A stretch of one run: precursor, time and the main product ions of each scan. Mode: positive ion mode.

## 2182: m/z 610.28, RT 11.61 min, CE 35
picco 174.24: 31, picco 195.14: 131, picco 196.08: 57, picco 236.13: 86, picco 237.18: 40, picco 337.34: 26, picco 349.22: 25, picco 365.19: 53, picco 366.28: 151, picco 368.20: 64, picco 369.29: 116, picco 397.25: 574, picco 398.33: 999, picco 435.33: 31, picco 436.27: 95, picco 437.25: 116, picco 448.25: 557, picco 449.21: 914, picco 577.01: 32, picco 578.33: 345, picco 592.21: 40, picco 593.27: 37

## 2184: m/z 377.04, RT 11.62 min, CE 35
picco 307.97: 333, picco 308.95: 999

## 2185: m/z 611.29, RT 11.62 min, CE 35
picco 195.20: 173, picco 196.21: 66, picco 236.09: 67, picco 237.16: 56, picco 365.15: 74, picco 366.21: 93, picco 367.29: 82, picco 368.16: 44, picco 369.18: 80, picco 370.18: 81, picco 397.18: 390, picco 398.23: 713, picco 399.23: 864, picco 435.41: 53, picco 436.28: 43, picco 437.18: 81, picco 438.18: 110, picco 448.16: 174, picco 449.17: 736, picco 450.23: 999, picco 579.30: 434, picco 593.28: 50

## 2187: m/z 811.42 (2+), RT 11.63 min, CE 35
picco 308.12: 34, picco 666.20: 134, picco 666.96: 101, picco 680.21: 726, picco 680.99: 219, picco 722.93: 237, picco 728.00: 70, picco 736.73: 999, picco 737.44: 503, picco 788.27: 218, picco 789.02: 149, picco 793.25: 35, picco 793.89: 105, picco 994.31: 29, picco 995.45: 52, picco 1065.45: 59, picco 1066.56: 84, picco 1164.55: 103, picco 1165.51: 211, picco 1166.46: 97, picco 1222.53: 162, picco 1223.52: 29

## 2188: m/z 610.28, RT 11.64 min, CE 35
picco 195.15: 123, picco 196.24: 58, picco 224.10: 28, picco 236.15: 74, picco 237.26: 35, picco 337.29: 33, picco 365.26: 85, picco 366.34: 90, picco 368.29: 63, picco 369.20: 85, picco 381.19: 28, picco 397.22: 434, picco 398.30: 988, picco 414.29: 27, picco 435.22: 34, picco 436.12: 47, picco 437.29: 96, picco 448.25: 521, picco 449.28: 999, picco 578.20: 376, picco 592.19: 27, picco 593.13: 36

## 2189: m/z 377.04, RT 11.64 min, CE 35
picco 259.11: 29, picco 307.99: 306, picco 308.99: 999

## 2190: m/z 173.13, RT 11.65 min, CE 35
picco 59.35: 171, picco 86.30: 74, picco 99.35: 95, picco 100.38: 75, picco 113.35: 87, picco 115.18: 106, picco 117.16: 320, picco 127.11: 242, picco 128.77: 90, picco 130.41: 286, picco 131.25: 330, picco 132.18: 520, picco 143.39: 72, picco 145.21: 632, picco 150.19: 257, picco 152.36: 83, picco 155.16: 999, picco 156.18: 794, picco 157.22: 99, picco 163.97: 571, picco 167.41: 71, picco 173.07: 85

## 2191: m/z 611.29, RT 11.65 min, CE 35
picco 195.21: 117, picco 196.15: 65, picco 197.20: 32, picco 236.24: 45, picco 237.20: 57, picco 365.06: 50, picco 366.28: 74, picco 367.29: 77, picco 368.26: 43, picco 369.31: 54, picco 370.24: 107, picco 397.24: 309, picco 398.27: 576, picco 399.34: 701, picco 436.16: 39, picco 437.20: 67, picco 438.19: 160, picco 448.31: 185, picco 449.23: 577, picco 450.25: 999, picco 579.20: 409, picco 593.16: 40

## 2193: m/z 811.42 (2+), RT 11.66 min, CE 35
picco 439.02: 27, picco 666.05: 156, picco 666.88: 38, picco 679.94: 295, picco 680.55: 354, picco 722.70: 145, picco 723.43: 39, picco 727.54: 36, picco 728.41: 34, picco 736.68: 999, picco 737.43: 245, picco 787.77: 51, picco 788.63: 187, picco 793.59: 109, picco 994.38: 30, picco 1065.39: 64, picco 1066.46: 60, picco 1164.48: 153, picco 1165.51: 157, picco 1166.62: 38, picco 1221.51: 55, picco 1222.51: 82

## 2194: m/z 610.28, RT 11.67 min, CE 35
picco 195.15: 132, picco 196.20: 65, picco 224.21: 27, picco 236.22: 61, picco 237.22: 43, picco 337.24: 26, picco 365.18: 75, picco 366.22: 124, picco 367.75: 30, picco 368.49: 45, picco 369.20: 123, picco 397.25: 530, picco 398.23: 991, picco 434.63: 30, picco 436.04: 81, picco 437.21: 137, picco 448.22: 491, picco 449.24: 999, picco 577.55: 46, picco 578.30: 377, picco 592.25: 27, picco 593.24: 42

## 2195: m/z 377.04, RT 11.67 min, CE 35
picco 259.05: 57, picco 307.99: 290, picco 308.97: 999

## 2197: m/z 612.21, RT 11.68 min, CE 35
picco 195.15: 255, picco 236.32: 82, picco 237.26: 81, picco 365.08: 87, picco 366.35: 147, picco 367.17: 103, picco 368.18: 124, picco 370.02: 64, picco 397.29: 427, picco 398.23: 546, picco 399.22: 869, picco 400.27: 447, picco 438.09: 248, picco 448.19: 145, picco 449.23: 642, picco 450.24: 999, picco 451.18: 605, picco 578.13: 67, picco 579.34: 353, picco 580.33: 301, picco 594.25: 131, picco 595.23: 70

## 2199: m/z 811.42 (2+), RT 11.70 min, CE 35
picco 666.17: 150, picco 666.99: 61, picco 680.22: 463, picco 681.02: 174, picco 723.02: 128, picco 727.74: 54, picco 728.38: 48, picco 736.71: 999, picco 737.37: 367, picco 738.00: 42, picco 788.49: 249, picco 793.25: 45, picco 793.99: 120, picco 802.07: 46, picco 1065.48: 48, picco 1066.51: 93, picco 1067.45: 37, picco 1164.55: 107, picco 1165.55: 210, picco 1166.61: 47, picco 1221.58: 35, picco 1222.54: 74

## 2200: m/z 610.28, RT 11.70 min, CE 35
picco 174.15: 31, picco 195.15: 185, picco 196.16: 63, picco 224.22: 27, picco 236.19: 95, picco 237.25: 43, picco 337.20: 29, picco 365.21: 128, picco 366.22: 108, picco 368.21: 108, picco 369.20: 80, picco 397.21: 844, picco 398.20: 926, picco 434.18: 30, picco 436.15: 133, picco 437.12: 123, picco 448.17: 948, picco 449.16: 999, picco 577.26: 121, picco 578.27: 325, picco 592.32: 51, picco 593.33: 28

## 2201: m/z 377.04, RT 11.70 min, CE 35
picco 259.12: 87, picco 308.01: 320, picco 308.97: 999

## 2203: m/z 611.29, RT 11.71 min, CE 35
picco 195.15: 165, picco 196.24: 97, picco 236.15: 68, picco 237.20: 67, picco 365.25: 75, picco 366.25: 122, picco 367.24: 60, picco 368.29: 60, picco 369.32: 48, picco 370.25: 113, picco 397.26: 417, picco 398.22: 546, picco 399.20: 917, picco 436.21: 69, picco 437.27: 89, picco 438.26: 120, picco 448.16: 187, picco 449.23: 719, picco 450.21: 999, picco 578.11: 40, picco 579.32: 466, picco 593.23: 46

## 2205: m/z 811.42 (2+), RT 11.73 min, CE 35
picco 666.30: 79, picco 680.21: 414, picco 680.95: 121, picco 722.74: 90, picco 723.58: 42, picco 727.95: 50, picco 736.90: 999, picco 738.02: 43, picco 788.26: 128, picco 789.02: 62, picco 793.30: 36, picco 794.06: 53, picco 801.77: 22, picco 995.51: 37, picco 1065.78: 45, picco 1066.53: 56, picco 1164.54: 81, picco 1165.51: 155, picco 1166.56: 51, picco 1221.70: 24, picco 1222.54: 61, picco 1223.55: 33

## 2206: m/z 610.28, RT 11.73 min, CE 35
picco 195.15: 144, picco 196.07: 58, picco 236.21: 40, picco 237.14: 26, picco 337.28: 30, picco 348.34: 26, picco 365.27: 54, picco 366.28: 100, picco 368.21: 45, picco 369.15: 86, picco 397.19: 395, picco 398.18: 999, picco 399.20: 27, picco 436.20: 74, picco 437.13: 109, picco 448.17: 537, picco 449.25: 994, picco 561.40: 32, picco 577.07: 34, picco 578.21: 412, picco 592.33: 49, picco 593.17: 34

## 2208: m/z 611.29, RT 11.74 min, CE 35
picco 195.19: 142, picco 196.12: 97, picco 197.21: 51, picco 236.18: 85, picco 237.20: 72, picco 365.24: 108, picco 366.23: 117, picco 367.19: 92, picco 369.15: 89, picco 370.15: 68, picco 397.21: 475, picco 398.19: 770, picco 399.18: 955, picco 436.19: 73, picco 437.17: 78, picco 438.23: 124, picco 448.10: 171, picco 449.16: 789, picco 450.24: 999, picco 578.36: 102, picco 579.34: 424, picco 593.43: 71

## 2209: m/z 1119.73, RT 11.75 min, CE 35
picco 1075.27: 999

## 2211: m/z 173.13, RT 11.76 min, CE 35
picco 59.32: 338, picco 77.29: 106, picco 86.48: 87, picco 87.36: 85, picco 95.09: 120, picco 113.28: 196, picco 115.31: 106, picco 117.31: 361, picco 127.22: 418, picco 129.22: 228, picco 130.30: 736, picco 131.35: 487, picco 132.21: 604, picco 141.09: 30, picco 144.68: 110, picco 145.30: 938, picco 155.13: 763, picco 156.22: 999, picco 159.03: 72, picco 161.07: 49, picco 163.98: 329, picco 164.70: 300

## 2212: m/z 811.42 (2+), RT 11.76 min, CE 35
picco 308.23: 32, picco 665.91: 51, picco 666.53: 140, picco 680.23: 549, picco 680.99: 170, picco 722.75: 129, picco 723.54: 68, picco 728.25: 43, picco 736.75: 999, picco 737.46: 303, picco 788.53: 226, picco 793.58: 72, picco 794.52: 47, picco 995.49: 45, picco 1065.37: 48, picco 1066.44: 79, picco 1164.64: 139, picco 1165.55: 183, picco 1166.56: 53, picco 1221.55: 26, picco 1222.57: 76, picco 1223.63: 31

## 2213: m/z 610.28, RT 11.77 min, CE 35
picco 195.16: 121, picco 196.25: 43, picco 224.28: 22, picco 236.20: 56, picco 237.25: 35, picco 354.18: 24, picco 365.27: 77, picco 366.23: 119, picco 368.28: 49, picco 369.20: 89, picco 397.25: 525, picco 398.25: 999, picco 434.19: 31, picco 435.17: 33, picco 436.18: 99, picco 437.19: 135, picco 448.20: 589, picco 449.20: 895, picco 577.55: 65, picco 578.36: 290, picco 592.19: 36, picco 593.18: 24

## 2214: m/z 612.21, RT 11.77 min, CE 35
picco 195.17: 145, picco 196.16: 83, picco 236.28: 96, picco 237.21: 103, picco 366.25: 131, picco 367.13: 66, picco 368.48: 81, picco 397.25: 211, picco 398.28: 580, picco 399.31: 687, picco 400.37: 372, picco 435.58: 72, picco 436.67: 103, picco 438.05: 187, picco 439.10: 75, picco 448.15: 86, picco 449.25: 619, picco 450.24: 999, picco 451.27: 495, picco 579.28: 263, picco 580.24: 228, picco 594.23: 105

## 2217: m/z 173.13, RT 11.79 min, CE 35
picco 59.36: 146, picco 79.27: 96, picco 113.19: 138, picco 114.41: 97, picco 115.28: 130, picco 117.29: 248, picco 127.33: 172, picco 130.19: 237, picco 131.24: 532, picco 132.23: 455, picco 141.04: 52, picco 144.02: 69, picco 145.25: 496, picco 150.40: 75, picco 152.38: 104, picco 155.14: 999, picco 156.12: 452, picco 156.82: 59, picco 157.74: 72, picco 158.42: 87, picco 163.89: 288, picco 164.73: 197

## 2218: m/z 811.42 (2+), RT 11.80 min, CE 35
picco 308.10: 32, picco 666.27: 173, picco 680.23: 483, picco 681.01: 186, picco 722.77: 119, picco 723.40: 24, picco 727.57: 29, picco 728.18: 54, picco 736.77: 999, picco 737.46: 270, picco 788.41: 242, picco 793.64: 87, picco 794.46: 39, picco 994.45: 29, picco 995.47: 40, picco 1065.46: 40, picco 1066.44: 76, picco 1164.60: 95, picco 1165.52: 188, picco 1166.53: 61, picco 1221.56: 25, picco 1222.49: 82

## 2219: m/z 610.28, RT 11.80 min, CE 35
picco 195.13: 197, picco 196.19: 54, picco 224.18: 28, picco 236.14: 82, picco 237.23: 33, picco 337.17: 34, picco 365.20: 82, picco 366.20: 124, picco 368.21: 87, picco 369.24: 112, picco 397.22: 679, picco 398.23: 952, picco 414.28: 34, picco 435.41: 47, picco 436.16: 110, picco 437.11: 118, picco 448.19: 739, picco 449.15: 999, picco 577.30: 85, picco 578.26: 361, picco 592.30: 38, picco 593.32: 40

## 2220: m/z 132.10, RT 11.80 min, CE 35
picco 86.25: 999

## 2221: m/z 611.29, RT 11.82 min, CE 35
picco 195.20: 114, picco 196.22: 88, picco 236.24: 65, picco 237.22: 43, picco 365.23: 69, picco 366.19: 105, picco 367.25: 132, picco 368.21: 46, picco 369.15: 104, picco 370.27: 118, picco 397.17: 403, picco 398.20: 674, picco 399.20: 805, picco 436.15: 98, picco 437.14: 107, picco 438.24: 132, picco 448.19: 289, picco 449.21: 746, picco 450.15: 999, picco 579.27: 436, picco 593.30: 87, picco 594.25: 53

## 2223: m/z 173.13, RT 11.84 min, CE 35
picco 59.34: 360, picco 79.42: 67, picco 86.40: 80, picco 89.73: 60, picco 100.40: 79, picco 113.21: 162, picco 115.13: 97, picco 117.17: 285, picco 127.15: 381, picco 129.42: 170, picco 130.42: 376, picco 131.41: 517, picco 132.25: 321, picco 143.45: 124, picco 145.20: 429, picco 149.97: 110, picco 150.70: 63, picco 152.92: 110, picco 155.11: 831, picco 156.19: 999, picco 163.87: 81, picco 164.56: 118

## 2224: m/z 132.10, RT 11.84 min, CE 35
picco 86.27: 999

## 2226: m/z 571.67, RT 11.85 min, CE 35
picco 305.07: 24, picco 440.05: 23, picco 441.24: 49, picco 453.13: 36, picco 483.61: 125, picco 492.26: 31, picco 493.15: 24, picco 506.52: 22, picco 540.10: 61, picco 541.95: 999, picco 542.93: 80, picco 560.30: 26, picco 562.05: 183, picco 562.98: 32

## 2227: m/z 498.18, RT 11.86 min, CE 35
picco 182.21: 66, picco 262.99: 62, picco 267.52: 255, picco 306.11: 134, picco 315.26: 58, picco 316.98: 95, picco 323.20: 66, picco 333.14: 72, picco 336.32: 61, picco 349.03: 71, picco 353.12: 213, picco 363.89: 48, picco 367.08: 999, picco 369.15: 187, picco 380.07: 431, picco 386.15: 46, picco 407.82: 266, picco 425.01: 292, picco 438.99: 605, picco 445.75: 121, picco 480.21: 291, picco 488.36: 206

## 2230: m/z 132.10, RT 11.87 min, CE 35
picco 86.27: 999

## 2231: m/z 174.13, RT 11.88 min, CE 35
picco 59.42: 33, picco 96.29: 29, picco 114.19: 158, picco 115.29: 91, picco 118.26: 77, picco 128.28: 278, picco 129.31: 27, picco 131.36: 31, picco 132.20: 317, picco 139.21: 28, picco 143.96: 86, picco 145.27: 43, picco 146.30: 82, picco 151.09: 206, picco 151.82: 64, picco 153.24: 999, picco 156.09: 622, picco 157.28: 106, picco 159.23: 85, picco 161.85: 186, picco 162.53: 72, picco 164.90: 397

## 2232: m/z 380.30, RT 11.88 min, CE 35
picco 248.46: 20, picco 249.19: 187, picco 311.95: 999

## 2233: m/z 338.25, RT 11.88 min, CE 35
picco 132.18: 999, picco 133.19: 23, picco 145.26: 20, picco 151.12: 58, picco 207.21: 861, picco 320.11: 48

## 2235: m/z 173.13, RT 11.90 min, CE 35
picco 59.37: 233, picco 89.26: 63, picco 90.29: 147, picco 103.12: 49, picco 114.38: 147, picco 115.28: 55, picco 117.17: 403, picco 127.16: 269, picco 129.29: 44, picco 130.32: 165, picco 131.33: 333, picco 132.16: 397, picco 137.04: 49, picco 143.13: 120, picco 145.19: 521, picco 145.88: 57, picco 150.22: 237, picco 152.65: 127, picco 155.07: 999, picco 156.09: 704, picco 157.48: 53, picco 164.72: 187

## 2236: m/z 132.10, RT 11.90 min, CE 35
picco 86.26: 999

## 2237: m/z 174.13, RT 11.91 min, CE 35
picco 60.27: 70, picco 100.27: 49, picco 114.18: 224, picco 115.30: 158, picco 128.25: 106, picco 131.29: 147, picco 132.20: 626, picco 139.17: 24, picco 143.42: 73, picco 144.20: 55, picco 146.24: 153, picco 150.89: 110, picco 152.11: 158, picco 153.26: 789, picco 156.08: 999, picco 157.24: 359, picco 159.40: 115, picco 160.93: 85, picco 161.96: 261, picco 164.54: 192, picco 165.26: 422, picco 168.08: 82

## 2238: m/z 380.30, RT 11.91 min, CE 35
picco 248.59: 23, picco 249.19: 140, picco 311.95: 999

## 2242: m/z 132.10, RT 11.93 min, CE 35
picco 86.25: 999

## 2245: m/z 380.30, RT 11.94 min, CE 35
picco 249.03: 152, picco 311.91: 999

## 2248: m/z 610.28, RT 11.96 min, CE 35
picco 174.18: 35, picco 192.27: 28, picco 195.18: 201, picco 196.19: 51, picco 236.23: 82, picco 237.36: 37, picco 365.22: 111, picco 366.26: 117, picco 368.04: 110, picco 369.26: 120, picco 397.15: 743, picco 398.19: 949, picco 414.32: 27, picco 435.44: 56, picco 436.18: 81, picco 437.16: 114, picco 448.17: 794, picco 449.24: 999, picco 577.31: 135, picco 578.24: 366, picco 592.26: 36, picco 593.27: 39

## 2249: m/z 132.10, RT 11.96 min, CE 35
picco 86.27: 999

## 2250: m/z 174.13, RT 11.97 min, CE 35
picco 72.29: 108, picco 73.41: 51, picco 114.33: 148, picco 115.30: 999, picco 118.18: 57, picco 128.25: 129, picco 132.25: 160, picco 146.22: 58, picco 151.16: 44, picco 151.85: 34, picco 153.03: 54, picco 156.06: 187, picco 157.27: 577, picco 159.17: 24, picco 164.93: 90

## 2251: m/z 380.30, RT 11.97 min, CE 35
picco 249.10: 108, picco 311.92: 999

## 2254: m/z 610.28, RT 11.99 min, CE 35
picco 174.97: 35, picco 195.18: 143, picco 196.23: 61, picco 225.23: 23, picco 236.22: 85, picco 237.25: 23, picco 365.20: 63, picco 366.27: 120, picco 368.12: 67, picco 369.12: 100, picco 381.25: 21, picco 397.18: 536, picco 398.18: 927, picco 436.22: 92, picco 437.18: 129, picco 448.15: 556, picco 449.18: 999, picco 577.42: 75, picco 578.22: 359, picco 592.08: 32, picco 593.33: 45

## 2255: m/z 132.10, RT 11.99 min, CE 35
picco 86.28: 999

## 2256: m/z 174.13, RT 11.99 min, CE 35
picco 72.33: 51, picco 73.31: 109, picco 97.36: 27, picco 100.46: 20, picco 103.34: 33, picco 115.12: 999, picco 116.15: 22, picco 118.34: 51, picco 128.25: 32, picco 132.25: 194, picco 145.17: 33, picco 146.17: 34, picco 151.18: 32, picco 152.32: 53, picco 153.21: 33, picco 156.41: 142, picco 157.31: 559, picco 159.13: 26, picco 164.89: 21

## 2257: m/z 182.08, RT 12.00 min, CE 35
picco 136.22: 262, picco 165.13: 999

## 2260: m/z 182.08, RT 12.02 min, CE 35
picco 136.28: 272, picco 165.13: 999

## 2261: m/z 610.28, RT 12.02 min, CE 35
picco 195.29: 119, picco 196.10: 84, picco 224.22: 27, picco 236.31: 94, picco 237.30: 51, picco 365.15: 44, picco 366.27: 112, picco 367.55: 33, picco 368.41: 33, picco 369.37: 77, picco 397.23: 438, picco 398.25: 937, picco 414.29: 21, picco 436.26: 63, picco 437.25: 104, picco 448.23: 496, picco 449.25: 999, picco 577.22: 33, picco 578.39: 299, picco 592.22: 48, picco 593.20: 31

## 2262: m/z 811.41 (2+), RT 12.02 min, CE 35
picco 308.12: 30, picco 666.25: 124, picco 679.93: 201, picco 680.53: 384, picco 681.36: 36, picco 722.76: 109, picco 723.41: 64, picco 728.14: 42, picco 736.49: 243, picco 737.09: 999, picco 788.43: 252, picco 793.31: 63, picco 794.13: 73, picco 802.21: 24, picco 995.36: 32, picco 1065.36: 48, picco 1066.45: 72, picco 1164.56: 92, picco 1165.53: 169, picco 1166.47: 60, picco 1221.70: 41, picco 1222.57: 83

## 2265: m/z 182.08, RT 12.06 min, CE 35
picco 136.21: 261, picco 165.18: 999

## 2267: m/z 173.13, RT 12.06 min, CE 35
picco 57.40: 148, picco 59.43: 517, picco 88.20: 58, picco 101.32: 221, picco 102.81: 109, picco 111.61: 54, picco 114.39: 143, picco 115.43: 506, picco 117.25: 999, picco 128.36: 137, picco 129.35: 205, picco 130.73: 260, picco 131.34: 199, picco 132.29: 199, picco 144.97: 517, picco 152.98: 446, picco 155.17: 447, picco 158.25: 176, picco 163.83: 335, picco 173.27: 98

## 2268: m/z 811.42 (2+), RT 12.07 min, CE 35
picco 665.89: 55, picco 666.59: 69, picco 680.21: 372, picco 681.06: 104, picco 722.75: 90, picco 727.66: 26, picco 728.46: 27, picco 736.90: 999, picco 737.85: 58, picco 788.29: 145, picco 788.97: 41, picco 793.31: 47, picco 793.94: 58, picco 801.94: 26, picco 995.42: 37, picco 1065.53: 33, picco 1066.49: 50, picco 1164.54: 73, picco 1165.52: 134, picco 1166.55: 47, picco 1222.42: 58, picco 1223.42: 38

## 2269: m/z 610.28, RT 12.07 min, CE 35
picco 174.23: 27, picco 195.22: 134, picco 196.25: 56, picco 236.23: 63, picco 237.18: 49, picco 349.26: 26, picco 364.73: 25, picco 365.49: 81, picco 366.33: 120, picco 368.32: 50, picco 369.20: 111, picco 397.24: 531, picco 398.25: 848, picco 435.30: 28, picco 436.35: 67, picco 437.27: 93, picco 448.23: 533, picco 449.21: 999, picco 577.31: 47, picco 578.26: 328, picco 592.24: 32, picco 593.26: 23

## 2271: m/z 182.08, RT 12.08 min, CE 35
picco 136.26: 239, picco 165.11: 999

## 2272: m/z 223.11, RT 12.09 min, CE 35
picco 109.12: 38, picco 121.29: 30, picco 123.31: 44, picco 137.25: 190, picco 147.20: 62, picco 149.26: 34, picco 152.17: 999, picco 153.23: 580, picco 159.26: 82, picco 167.24: 50, picco 170.65: 41, picco 177.10: 216, picco 179.30: 79, picco 182.20: 30, picco 187.39: 64, picco 188.26: 32, picco 195.13: 943, picco 202.69: 38, picco 205.13: 156, picco 207.20: 248, picco 208.17: 64, picco 214.92: 54

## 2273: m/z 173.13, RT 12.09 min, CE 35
picco 55.39: 54, picco 59.41: 536, picco 83.03: 28, picco 95.28: 42, picco 98.25: 110, picco 115.18: 344, picco 117.24: 862, picco 127.12: 235, picco 129.27: 267, picco 130.25: 181, picco 131.15: 387, picco 132.15: 93, picco 137.66: 120, picco 143.02: 111, picco 145.11: 271, picco 152.55: 142, picco 155.18: 999, picco 156.41: 71, picco 158.23: 166, picco 162.30: 230, picco 163.68: 277

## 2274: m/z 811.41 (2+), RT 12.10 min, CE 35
picco 308.14: 21, picco 666.21: 115, picco 666.97: 31, picco 679.84: 61, picco 680.47: 402, picco 681.40: 24, picco 722.99: 122, picco 727.76: 33, picco 736.91: 999, picco 737.98: 38, picco 788.45: 182, picco 793.29: 46, picco 794.02: 84, picco 995.49: 34, picco 1065.43: 34, picco 1066.51: 53, picco 1164.46: 60, picco 1165.51: 164, picco 1166.54: 34, picco 1221.63: 33, picco 1222.52: 55

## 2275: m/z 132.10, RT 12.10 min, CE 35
picco 86.27: 999

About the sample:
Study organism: Spinacia oleracea
MS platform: LTQ-FT (Thermo Fisher Scientific)
Run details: organism: Spinacia oleracea; tissue: leaf; cultivar: Nihon
Title: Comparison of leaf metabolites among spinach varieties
